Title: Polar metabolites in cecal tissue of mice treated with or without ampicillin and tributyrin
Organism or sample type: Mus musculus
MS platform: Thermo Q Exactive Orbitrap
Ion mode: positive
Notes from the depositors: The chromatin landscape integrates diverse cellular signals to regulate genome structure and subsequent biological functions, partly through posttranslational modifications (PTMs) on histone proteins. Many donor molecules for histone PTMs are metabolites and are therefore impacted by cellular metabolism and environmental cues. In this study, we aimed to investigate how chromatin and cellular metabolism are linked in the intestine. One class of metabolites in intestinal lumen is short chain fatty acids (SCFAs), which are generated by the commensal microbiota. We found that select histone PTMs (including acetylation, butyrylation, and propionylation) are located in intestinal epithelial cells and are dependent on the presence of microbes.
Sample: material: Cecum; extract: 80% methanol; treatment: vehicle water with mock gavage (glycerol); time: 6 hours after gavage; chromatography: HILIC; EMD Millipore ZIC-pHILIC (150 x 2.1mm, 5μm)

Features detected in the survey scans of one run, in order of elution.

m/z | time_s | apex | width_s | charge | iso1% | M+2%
209.117 | 148 | 5.5e4 | 22 | - | - | -
157.086 | 148 | 5.4e4 | 25 | - | - | -
285.170 | 148 | 5.4e4 | 32 | - | - | -
292.175 | 148 | 5.3e4 | 25 | - | - | -
267.195 | 148 | 5.3e4 | 25 | - | - | -
197.117 | 148 | 5.3e4 | 25 | - | - | -
302.233 | 148 | 5.2e4 | 18 | - | - | -
280.139 | 148 | 5.2e4 | 11 | - | - | -
165.091 | 148 | 5.0e4 | 16 | - | - | -
318.191 | 148 | 4.8e4 | 27 | - | - | -
285.206 | 148 | 4.8e4 | 18 | - | - | -
242.175 | 148 | 4.8e4 | 14 | - | - | -
390.071 | 148 | 4.3e4 | 7 | - | - | -
325.201 | 148 | 4.1e4 | 23 | - | - | -
401.263 | 148 | 4.1e4 | 13 | - | - | -
300.217 | 148 | 4.1e4 | 25 | - | - | -
177.127 | 148 | 3.9e4 | 29 | - | - | -
311.185 | 148 | 3.7e4 | 16 | - | - | -
328.233 | 148 | 3.6e4 | 13 | - | - | -
696.437 | 148 | 4.8e5 | 13 | - | - | -
850.593 | 148 | 4.7e5 | 13 | - | - | -
565.362 | 148 | 4.4e5 | 16 | - | - | -
731.576 | 148 | 3.8e5 | 16 | - | - | -
822.563 | 148 | 3.2e5 | 20 | - | - | -
623.504 | 148 | 3.2e5 | 13 | - | - | -
796.547 | 148 | 2.3e5 | 11 | - | - | -
229.144 | 149 | 3.5e5 | 30 | 1 | 12 | -
200.165 | 149 | 2.5e5 | 16 | 1 | 11 | -
183.102 | 149 | 2.1e5 | 13 | - | - | -
155.107 | 149 | 2.0e5 | 27 | 1 | 10 | -
97.065 | 149 | 2.0e5 | 27 | - | - | -
115.075 | 149 | 1.7e5 | 23 | - | - | -
173.117 | 149 | 1.7e5 | 32 | - | - | -
290.160 | 149 | 1.6e5 | 13 | - | - | -
235.190 | 149 | 1.5e5 | 13 | - | - | -
264.181 | 149 | 1.5e5 | 16 | - | - | -
109.101 | 149 | 1.5e5 | 25 | - | - | -
171.102 | 149 | 1.4e5 | 18 | - | - | -
313.237 | 149 | 1.2e5 | 22 | - | - | -
218.139 | 149 | 1.1e5 | 11 | - | - | -
